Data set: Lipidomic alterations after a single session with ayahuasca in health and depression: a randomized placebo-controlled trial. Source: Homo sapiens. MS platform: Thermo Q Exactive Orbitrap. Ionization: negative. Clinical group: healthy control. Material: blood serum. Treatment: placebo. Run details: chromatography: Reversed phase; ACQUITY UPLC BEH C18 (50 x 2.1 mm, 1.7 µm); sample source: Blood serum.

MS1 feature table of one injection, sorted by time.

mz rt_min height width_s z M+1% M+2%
241.0568 1.36 1.0e5 13 - - -
434.9410 1.36 7.7e4 13 - - -
240.0590 1.36 7.7e4 8 - - -
125.9000 1.37 9.5e4 3 - - -
421.2032 1.37 8.4e4 7 - - -
424.1778 1.37 8.1e4 10 - - -
352.9380 1.38 1.5e5 13 - - -
561.1511 1.38 1.1e5 4 - - -
761.3548 1.40 3.1e5 6 1 62 -
320.9970 1.40 2.6e5 21 - - -
238.9940 1.40 1.9e5 12 - - -
270.9351 1.40 1.7e5 20 - - -
295.2279 1.40 9.4e4 20 - - -
737.3095 1.40 8.5e4 4 - - -
412.9050 1.41 2.0e5 16 - - -
764.3290 1.41 1.6e5 4 1 54 -
144.0277 1.41 1.6e5 7 - - -
142.9751 1.41 1.4e5 13 - - -
430.8609 1.41 1.1e5 16 - - -
403.0000 1.41 1.1e5 16 - - -
434.8863 1.41 9.3e4 10 - - -
625.1642 1.42 2.6e5 4 1 17 -
459.2025 1.42 1.2e5 6 - - -
451.1708 1.42 1.2e5 12 - - -
494.9076 1.42 8.1e4 15 - - -
330.9017 1.43 2.0e5 20 - - -
408.8791 1.43 1.1e5 15 - - -
536.2504 1.43 1.1e5 4 - - -
214.9685 1.43 8.1e4 81 - - -
389.1819 1.43 7.6e4 10 - - -
628.1382 1.43 7.5e4 3 - - -
352.8835 1.43 7.3e4 7 - - -
162.9398 1.45 1.1e5 18 - - -
692.1502 1.45 7.4e4 4 - - -
689.1770 1.46 2.9e5 4 1 28 -
125.9001 1.46 1.1e5 4 - - -
509.2314 1.46 1.0e5 5 - - -
397.2053 1.48 3.1e5 4 - - -
294.9426 1.48 7.4e4 27 - - -
176.9837 1.49 1.1e5 12 - - -
753.1893 1.51 2.4e5 4 - - -
413.1969 1.51 1.6e5 7 - - -
1077.5218 1.51 1.3e5 7 1 69 -
549.2944 1.51 1.3e5 4 - - -
125.9001 1.51 1.3e5 8 - - -
234.9758 1.51 1.2e5 65 - - -
817.2020 1.53 1.2e5 6 - - -
499.1716 1.54 1.2e5 5 - - -
339.2903 1.54 8.7e4 16 - - -
372.2754 1.54 7.5e4 17 - - -
469.1399 1.56 3.5e5 4 1 21 44
431.1838 1.56 1.6e5 4 - - -
293.1247 1.58 4.2e5 4 - - -
140.9726 1.58 1.8e5 19 - - -
172.9645 1.58 8.0e4 7 - - -
225.1860 1.59 3.4e5 7 1 18 -
494.8278 1.59 1.1e5 34 - - -
298.2469 1.59 8.8e4 22 - - -
141.0116 1.61 3.5e5 30 - - -
116.9286 1.61 7.9e4 27 - - -
236.9531 1.63 9.3e4 29 - - -
436.8581 1.63 7.5e4 25 - - -
125.9001 1.64 1.1e5 7 - - -
575.2861 1.64 9.4e4 4 - - -
547.2916 1.64 8.5e4 4 - - -
818.5841 1.64 7.5e4 23 - - -
366.8859 1.66 1.7e5 22 - - -
172.9654 1.66 8.5e4 10 - - -
141.0612 1.67 1.7e5 7 - - -
689.1769 1.67 1.2e5 6 - - -
201.0769 1.67 8.5e4 35 - - -
293.9455 1.67 8.2e4 27 - - -
442.2651 1.68 8.0e4 39 - - -
146.9727 1.69 1.2e5 7 - - -
457.2354 1.69 1.1e5 5 - - -
385.9704 1.69 1.0e5 27 - - -
374.2913 1.71 1.6e5 5 1 36 -
534.8205 1.71 1.1e5 17 - - -
270.8986 1.71 8.7e4 28 - - -
452.8723 1.72 8.5e4 16 - - -
130.9922 1.73 2.9e5 7 - - -
753.1892 1.73 1.6e5 10 - - -
469.8854 1.73 1.2e5 18 - - -
256.9194 1.73 8.6e4 60 - - -
125.0432 1.74 2.8e5 5 - - -
365.8887 1.74 9.9e4 15 - - -
125.9002 1.76 1.2e5 8 - - -
817.2020 1.77 1.6e5 10 - - -
546.2592 1.77 1.4e5 52 - - -
543.2844 1.77 9.8e4 15 - - -
279.9179 1.78 2.9e5 6 - - -
134.8652 1.78 7.3e4 27 - - -
469.2840 1.79 3.0e5 53 - - -
355.9779 1.80 4.1e5 65 - - -
561.3072 1.80 3.9e5 6 1 37 -
393.9045 1.80 1.5e5 21 - - -
433.9552 1.80 1.3e5 21 - - -
433.2356 1.80 1.2e5 4 - - -
452.2941 1.80 8.0e4 7 - - -
512.8386 1.82 1.2e5 25 - - -
373.8976 1.83 1.6e5 21 - - -
136.9360 1.83 8.0e4 66 - - -
172.9499 1.84 8.0e4 4 - - -
194.9886 1.89 9.5e4 8 - - -
403.0001 1.90 3.2e5 5 - - -
522.9521 1.90 2.2e5 4 - - -
362.9817 1.90 2.2e5 4 - - -
181.0094 1.90 2.0e5 6 - - -
282.9483 1.90 1.9e5 8 - - -
256.9581 1.90 1.7e5 18 - - -
578.8930 1.90 1.6e5 4 - - -
881.2139 1.90 1.3e5 10 - - -
633.0352 1.90 1.2e5 3 - - -
280.9793 1.90 1.2e5 5 - - -
327.0003 1.90 1.1e5 8 - - -
440.8947 1.90 8.8e4 4 - - -
366.9934 1.90 8.0e4 5 - - -
418.9129 1.92 4.7e5 6 1 17 -
418.9671 1.92 4.7e5 5 1 16 -
209.0043 1.92 4.6e5 6 - - -
381.0091 1.92 4.5e5 7 1 14 -
440.9492 1.92 3.9e5 5 - - -
320.9969 1.92 3.8e5 7 - - -
336.9097 1.92 3.5e5 10 - - -
345.0156 1.92 3.4e5 4 - - -
500.9160 1.92 3.3e5 5 1 23 -
478.9338 1.92 3.3e5 6 1 23 -
463.0122 1.92 2.6e5 4 - - -
455.0139 1.92 2.3e5 4 - - -
263.0127 1.92 2.2e5 5 - - -
500.9704 1.92 1.6e5 5 - - -
364.9509 1.92 1.3e5 4 - - -
582.9181 1.92 1.3e5 4 - - -
125.9000 1.92 1.1e5 7 - - -
168.0026 1.92 9.8e4 4 - - -
537.0166 1.92 9.4e4 4 - - -
560.9368 1.92 8.9e4 4 - - -
374.9487 1.92 7.6e4 32 - - -
578.8382 1.92 7.5e4 4 - - -
197.9631 1.93 3.1e5 9 - - -
144.0277 1.93 2.4e5 11 - - -
194.9399 1.93 1.6e5 14 - - -
485.0033 1.93 1.5e5 4 - - -
545.0151 1.93 1.2e5 4 - - -
174.0019 1.93 9.6e4 6 - - -
496.8901 1.94 2.3e5 9 1 22 -
255.9602 1.94 2.3e5 10 - - -
556.8568 1.94 1.4e5 13 - - -
240.9454 1.94 1.4e5 19 - - -
415.8868 1.94 1.3e5 13 - - -
127.9965 1.94 1.3e5 9 - - -
371.1703 1.94 7.4e4 23 - - -
171.0663 1.94 7.3e4 32 - - -
239.0960 1.94 7.3e4 5 - - -
140.9717 1.95 3.5e5 8 - - -
301.2174 1.95 2.8e5 6 1 28 -
396.8765 1.95 1.2e5 10 - - -
300.0095 1.95 1.1e5 16 - - -
142.9098 1.95 9.8e4 14 - - -
616.8232 1.95 7.4e4 13 - - -
230.0281 1.96 1.6e5 12 - - -
475.8534 1.96 7.8e4 27 - - -
231.1753 1.98 2.3e5 6 - - -
125.9001 1.98 9.8e4 14 - - -
172.9651 1.99 7.3e4 7 - - -
248.0800 2.00 1.0e5 15 - - -
239.2017 2.00 8.2e4 10 - - -
111.0200 2.03 8.6e4 91 - - -
468.3080 2.03 8.4e4 57 - - -
167.0712 2.04 7.5e4 15 - - -
247.1703 2.05 2.7e5 6 - - -
375.8940 2.05 1.9e5 87 - - -
282.2520 2.06 7.7e4 7 - - -
275.9713 2.06 7.3e4 41 - - -
257.1030 2.08 7.8e4 26 - - -
146.9612 2.09 9.7e4 6 - - -
801.4758 2.10 2.4e5 5 1 44 -
356.9763 2.10 1.1e5 15 - - -
136.9360 2.10 7.9e4 66 - - -
359.2203 2.11 8.1e4 7 - - -
117.0194 2.14 7.4e4 51 - - -
125.8999 2.17 8.2e4 10 - - -
140.9733 2.19 1.4e5 6 - - -
146.9720 2.19 1.1e5 7 - - -
290.8835 2.19 7.4e4 69 - - -
356.2808 2.20 1.9e5 5 - - -
323.1896 2.20 1.9e5 5 - - -
309.2048 2.21 2.8e5 6 - - -
218.9634 2.24 1.0e5 202 - - -
141.0625 2.25 1.5e5 12 - - -
409.2361 2.26 1.4e5 7 - - -
330.9559 2.27 1.5e5 27 - - -
144.0278 2.27 1.3e5 26 - - -
259.1188 2.29 7.7e4 70 - - -
215.1652 2.29 7.6e4 49 - - -
162.9399 2.30 7.4e4 10 - - -
589.3388 2.31 1.4e5 7 1 45 -
350.8502 2.32 8.3e4 18 - - -
219.0072 2.33 7.6e4 86 - - -
140.9733 2.36 1.5e5 11 - - -
